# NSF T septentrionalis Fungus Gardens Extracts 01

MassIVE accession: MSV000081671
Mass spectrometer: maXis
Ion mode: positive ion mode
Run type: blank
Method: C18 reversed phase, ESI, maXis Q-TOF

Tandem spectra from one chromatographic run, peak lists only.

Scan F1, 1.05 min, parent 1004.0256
218.9709:11 401.8903:8 436.8519:9 507.9966:11 545.0165:9 691.8117:11 922.8035:8 943.9887:100 945.0005:25 945.4205:9

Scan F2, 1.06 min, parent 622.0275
317.8529:11 343.0272:9 355.0741:9 413.8787:10 413.9680:10 439.9213:12 449.9629:13 539.9949:11 560.1306:8 622.0309:100

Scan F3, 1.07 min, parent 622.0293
290.9698:8 295.0773:9 331.9732:8 393.9735:8 405.3846:11 408.0216:9 434.9656:10 540.0107:9 558.0215:16 622.0250:100

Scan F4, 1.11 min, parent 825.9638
442.9799:10 489.9260:13 503.9233:12 529.1879:11 581.9044:10 594.2417:10 641.6666:9 694.9381:9 822.0186:13 825.9658:100

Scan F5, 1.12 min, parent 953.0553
304.9804:8 739.0731:7 763.0992:10 764.4905:7 774.9135:6 785.1891:6 796.6238:6 922.0113:100 922.1909:6 923.0123:25

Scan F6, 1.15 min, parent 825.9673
338.2100:15 417.8412:10 506.8254:14 561.9708:10 593.2877:10 601.8729:12 662.8174:13 681.7988:10 822.0528:13 825.9672:100

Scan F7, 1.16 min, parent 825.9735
307.0004:8 504.9628:8 508.8652:8 530.8035:8 557.8760:7 566.6669:7 652.8671:8 675.5655:7 822.0219:12 825.9713:100

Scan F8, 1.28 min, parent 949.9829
507.4908:14 554.9729:11 577.7215:10 617.9419:9 622.8347:9 789.9708:9 795.9791:9 922.0157:100 923.0125:31 940.9832:12

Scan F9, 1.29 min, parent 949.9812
360.4216:13 525.2104:12 615.7059:16 672.0266:13 673.2980:16 796.5988:11 908.8892:11 922.0007:100 923.0009:11 946.0463:15

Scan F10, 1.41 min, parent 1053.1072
304.9550:14 526.5064:20 700.6863:14 740.1714:14 787.6249:14 922.0037:100 922.0742:31 923.0291:21 1013.9918:22 1034.9922:15

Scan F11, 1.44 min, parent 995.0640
306.9099:8 386.9556:4 449.9624:4 683.8815:6 687.8811:4 752.5559:6 922.0015:100 923.0251:23 923.1168:5 924.0107:12

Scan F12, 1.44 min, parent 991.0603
245.1159:11 369.9524:16 543.6768:12 630.1281:12 667.3467:14 733.6667:10 819.1003:11 866.5961:11 922.0110:100 923.0341:17

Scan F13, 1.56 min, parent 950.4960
441.0290:10 552.9291:9 707.7585:12 730.6606:11 796.7039:14 806.9099:14 848.7327:12 922.0128:100 922.9961:19 940.9752:12

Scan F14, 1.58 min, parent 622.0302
322.9072:6 343.1852:6 350.9601:7 415.9051:6 415.9393:5 475.0066:5 540.0148:10 542.0007:5 558.0109:5 622.0298:100

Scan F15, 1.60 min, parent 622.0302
248.8872:15 269.9403:9 349.9673:8 351.9485:10 396.8450:11 414.8112:9 415.9721:12 451.7961:11 540.0248:14 622.0301:100

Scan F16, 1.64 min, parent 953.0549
386.9753:9 395.9794:10 617.9090:13 721.8944:8 777.1448:8 782.8182:11 902.0090:11 922.0125:100 922.9894:22 923.0313:14

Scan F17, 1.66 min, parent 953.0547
278.2498:15 398.0325:21 424.5032:14 539.0223:17 579.0442:12 870.9307:11 887.9774:10 903.0321:10 922.0026:100 923.0099:36

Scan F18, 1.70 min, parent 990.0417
386.9810:12 454.9258:18 611.9748:9 677.7864:10 718.8288:10 777.8018:9 830.0231:12 922.0151:100 923.0013:9 924.0091:23

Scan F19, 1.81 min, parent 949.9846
452.0318:12 581.3496:14 677.1339:9 789.3629:10 817.7812:10 922.0016:100 923.0432:10 945.0111:11 946.0020:23 946.9855:14

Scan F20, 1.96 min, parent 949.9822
428.9606:17 572.5441:16 605.0529:19 662.3069:16 674.8410:15 690.0533:15 872.9210:18 922.0109:100 923.0258:18 946.0073:44

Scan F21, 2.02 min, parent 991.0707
422.9362:10 492.8520:8 573.9430:7 694.6932:7 741.7613:9 801.7496:10 810.8206:8 922.0101:100 923.0202:15 987.6589:10

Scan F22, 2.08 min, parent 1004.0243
407.1444:9 655.7739:9 656.8504:10 694.9456:8 773.7859:10 903.0075:8 922.0110:13 943.9879:100 944.9966:35 969.5652:11

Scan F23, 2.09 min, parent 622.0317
340.9426:12 359.9736:10 376.9659:11 425.1952:11 453.1387:11 453.1923:11 471.0852:12 531.8594:10 558.0176:22 622.0352:100

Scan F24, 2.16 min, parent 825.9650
374.9935:34 487.8535:13 548.8676:17 561.9420:15 569.9562:14 574.9756:20 647.8216:24 677.2216:14 822.0118:21 825.9662:100

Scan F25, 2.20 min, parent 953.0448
358.9804:9 395.4828:9 433.4716:10 451.5062:9 570.8319:9 630.7560:11 639.1508:15 881.9566:9 922.0150:100 923.0132:20

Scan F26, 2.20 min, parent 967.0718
191.0243:14 479.1668:13 572.8984:11 588.9808:11 614.9030:11 648.9308:13 676.8889:11 739.3718:17 881.5359:13 922.0110:100

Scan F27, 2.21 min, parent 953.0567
195.1044:11 205.1205:15 255.0718:13 402.9619:11 480.4769:15 527.7568:11 727.4679:14 785.2852:13 922.0129:100 923.0551:22

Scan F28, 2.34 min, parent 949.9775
402.4181:10 589.8018:13 622.3981:13 742.9337:10 762.9006:10 887.8856:11 922.0099:100 923.0152:25 946.0170:14 949.9737:10

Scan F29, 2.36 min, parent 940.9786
335.4034:66 350.9788:65 389.9088:86 395.9900:76 413.9495:73 423.4821:66 480.5403:76 619.0171:80 637.6416:65 902.0463:100

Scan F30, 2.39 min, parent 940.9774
416.0316:54 442.4803:90 480.5009:100 555.8392:43 581.7826:57 594.7769:42 599.8055:66 654.8206:67 656.6733:42 682.1926:54

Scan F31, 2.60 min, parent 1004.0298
481.0426:8 616.8785:8 619.9803:11 636.9475:9 709.8226:8 814.7514:9 922.0167:17 922.6028:7 943.9952:100 944.9806:19

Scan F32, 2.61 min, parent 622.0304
362.9773:7 457.9835:13 475.9769:5 477.9821:6 501.2027:7 516.9351:5 527.0564:6 540.0020:14 558.0275:7 622.0232:100

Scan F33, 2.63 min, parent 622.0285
204.9736:10 321.0092:13 356.0287:10 356.8607:11 374.9353:10 427.0203:13 445.9735:10 476.9948:12 477.9925:15 622.0254:100

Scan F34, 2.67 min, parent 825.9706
245.9052:18 472.8812:14 484.8903:13 528.9750:21 606.6974:14 687.9606:13 694.9667:13 710.3077:13 822.0126:34 825.9626:100

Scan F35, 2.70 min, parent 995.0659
399.4002:7 532.5090:7 602.2882:7 636.8301:7 648.8552:9 922.0123:100 922.1599:7 923.0227:28 924.0301:12 940.9984:7

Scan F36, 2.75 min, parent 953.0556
451.4968:12 507.4926:12 593.9906:11 634.7352:12 688.7042:13 753.9378:12 785.9457:12 872.0663:11 922.0163:100 923.0300:21

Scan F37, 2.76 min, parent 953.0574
207.1112:16 344.9925:12 432.4879:15 451.4891:19 511.8778:13 656.9354:11 710.8372:10 789.9857:15 922.0134:100 923.0372:17

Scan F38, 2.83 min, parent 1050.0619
253.1068:13 355.1492:19 536.7429:15 600.7230:14 690.6241:13 701.8352:18 736.8291:12 843.8730:27 922.0139:100 923.0116:16

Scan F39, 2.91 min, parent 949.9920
374.9177:15 548.7767:15 666.8611:12 822.7087:12 831.7123:12 869.5807:16 922.0050:100 941.3586:15 945.0144:28 945.9866:50

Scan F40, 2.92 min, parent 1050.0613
451.8958:10 547.4921:13 602.8252:9 817.0457:10 863.9523:11 903.1865:11 922.0099:100 923.0377:10 924.0058:20 1047.9033:10

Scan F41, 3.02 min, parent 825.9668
189.0116:14 238.9833:22 438.9153:21 458.8429:13 604.7575:16 694.9746:15 697.1319:14 746.9965:24 822.0420:14 825.9673:100

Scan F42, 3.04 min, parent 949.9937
448.9703:16 672.9446:14 723.2551:23 750.7870:16 817.9164:14 825.7622:15 922.0137:100 940.9737:23 944.9838:27 945.9896:35

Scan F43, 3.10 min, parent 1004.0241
319.2359:11 359.0724:12 420.4840:12 464.0346:17 624.0975:16 665.9018:14 718.7348:11 922.0209:12 943.9960:100 944.9802:25

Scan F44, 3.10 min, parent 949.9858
361.9001:16 664.8218:13 701.6104:11 731.9623:14 818.7996:11 922.0026:100 923.0341:22 930.1242:12 941.0297:17 946.0021:40

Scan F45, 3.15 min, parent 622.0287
337.1194:18 346.8223:10 360.7469:11 373.9724:9 376.0208:12 411.8956:9 540.0006:16 545.9318:11 561.8902:11 622.0345:100

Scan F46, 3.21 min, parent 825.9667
181.0800:11 231.9873:15 542.7501:13 553.8954:14 607.1354:10 638.0358:11 646.7896:11 699.0033:12 823.0179:22 825.9733:100

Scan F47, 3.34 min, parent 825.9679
346.8910:12 412.8167:12 544.7261:11 592.3958:12 631.8549:10 661.8237:10 693.9824:11 822.0170:10 823.0270:17 825.9672:100

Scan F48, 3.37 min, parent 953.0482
210.0562:11 363.0624:10 364.9045:9 494.7189:8 538.8264:9 669.2269:12 702.7705:8 705.8455:9 727.6953:8 922.0115:100

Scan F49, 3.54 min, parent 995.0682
441.8356:9 472.9099:10 505.0434:8 746.7238:7 770.2086:6 821.8040:7 922.0135:100 923.0090:14 924.0085:6 960.9161:6

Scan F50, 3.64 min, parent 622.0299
266.9874:12 308.9353:9 352.9425:10 383.9314:13 434.9864:11 457.9771:14 531.0375:11 540.0118:45 558.0103:12 622.0363:100

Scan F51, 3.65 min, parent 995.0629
376.9965:7 416.9195:8 552.8508:7 592.7729:10 638.2024:19 675.0443:7 709.6877:10 872.7014:8 922.0109:100 923.0051:18

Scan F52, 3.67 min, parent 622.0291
369.8691:10 380.9131:10 413.9793:8 440.9160:8 477.9836:12 540.0043:22 541.0099:9 558.0211:13 562.2117:10 622.0313:100

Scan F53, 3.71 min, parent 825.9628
353.8972:21 423.9668:22 446.9510:22 462.9870:20 520.9719:20 549.8414:22 607.2402:25 625.9572:19 823.0240:26 825.9647:100

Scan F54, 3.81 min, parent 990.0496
457.0023:15 514.8851:15 551.0459:21 574.8033:21 624.8904:18 632.7548:15 754.8638:13 810.6396:21 830.9499:18 922.0059:100

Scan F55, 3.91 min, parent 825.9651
476.9643:12 509.9392:12 530.6658:13 540.8033:12 599.2820:12 617.8511:12 673.9096:14 727.8007:14 822.0183:18 825.9683:100

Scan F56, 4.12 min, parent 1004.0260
207.0786:15 270.1480:10 413.8828:8 454.8596:8 467.4054:10 584.8141:13 609.0720:9 736.9786:10 943.9849:100 944.9830:30

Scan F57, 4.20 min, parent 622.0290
242.9697:10 282.9229:7 303.2141:8 356.8547:7 403.9168:7 473.0114:9 484.9273:7 539.9958:20 558.0164:8 622.0318:100

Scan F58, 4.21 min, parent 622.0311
264.9705:9 283.9159:7 289.9549:7 393.9669:12 457.9407:7 464.4494:11 477.9845:10 540.0061:7 557.9961:8 622.0342:100

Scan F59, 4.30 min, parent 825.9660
302.8720:71 419.9286:93 490.8539:100 497.2263:74 505.0759:68 525.8143:68 539.7568:68 652.8594:82 677.4426:66 779.0754:68

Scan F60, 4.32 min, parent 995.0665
348.9860:6 412.9256:7 562.9689:7 756.9119:7 816.8277:12 908.9022:7 922.0109:100 922.0807:8 922.9912:11 924.0074:9
